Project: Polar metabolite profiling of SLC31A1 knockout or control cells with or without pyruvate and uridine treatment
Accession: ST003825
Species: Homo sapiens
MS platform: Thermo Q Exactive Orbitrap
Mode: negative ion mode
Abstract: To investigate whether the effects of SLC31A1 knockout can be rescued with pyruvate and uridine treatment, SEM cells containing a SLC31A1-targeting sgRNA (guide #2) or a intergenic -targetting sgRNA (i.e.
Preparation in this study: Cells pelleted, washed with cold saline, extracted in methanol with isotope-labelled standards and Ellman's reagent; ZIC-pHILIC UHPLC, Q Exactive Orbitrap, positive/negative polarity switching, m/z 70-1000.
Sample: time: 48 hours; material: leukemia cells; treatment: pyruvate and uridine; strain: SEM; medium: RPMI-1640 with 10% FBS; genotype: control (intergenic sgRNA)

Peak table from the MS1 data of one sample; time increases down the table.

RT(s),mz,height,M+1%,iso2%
460,245.078,1.7e5,-,-
460,322.048,1.6e5,-,-
460,475.055,1.6e5,-,-
460,349.059,1.5e5,-,-
460,297.883,1.5e5,-,-
460,436.079,1.5e5,-,-
460,311.008,1.4e5,-,-
460,201.088,1.4e5,-,-
460,391.069,1.3e5,-,-
460,293.069,1.3e5,-,-
460,412.958,1.3e5,-,-
460,286.061,1.2e5,-,-
460,156.001,1.2e5,-,-
460,248.046,1.2e5,-,-
460,493.064,1.1e5,-,-
460,303.052,1.1e5,-,-
460,347.044,1.1e5,-,-
460,161.046,1.1e5,-,-
460,278.013,1.1e5,-,-
460,382.983,1.0e5,-,-
460,379.033,9.4e4,-,-
460,393.049,9.2e4,-,-
460,387.037,9.2e4,-,-
461,381.049,7.6e5,-,-
461,449.075,1.7e5,-,-
461,363.074,5.4e5,16,40
461,362.054,4.1e5,-,-
461,380.052,2.2e5,-,-
461,100.040,2.0e5,-,-
461,179.056,1.8e5,-,-
461,129.031,1.1e5,-,-
463,391.089,6.5e5,22,-
463,191.056,5.5e5,-,-
463,327.047,4.5e5,-,-
463,295.068,3.4e5,-,-
463,86.025,3.0e5,-,-
463,153.067,2.7e5,-,-
463,255.062,1.5e5,-,-
463,193.036,1.5e5,-,-
463,362.079,1.4e5,-,-
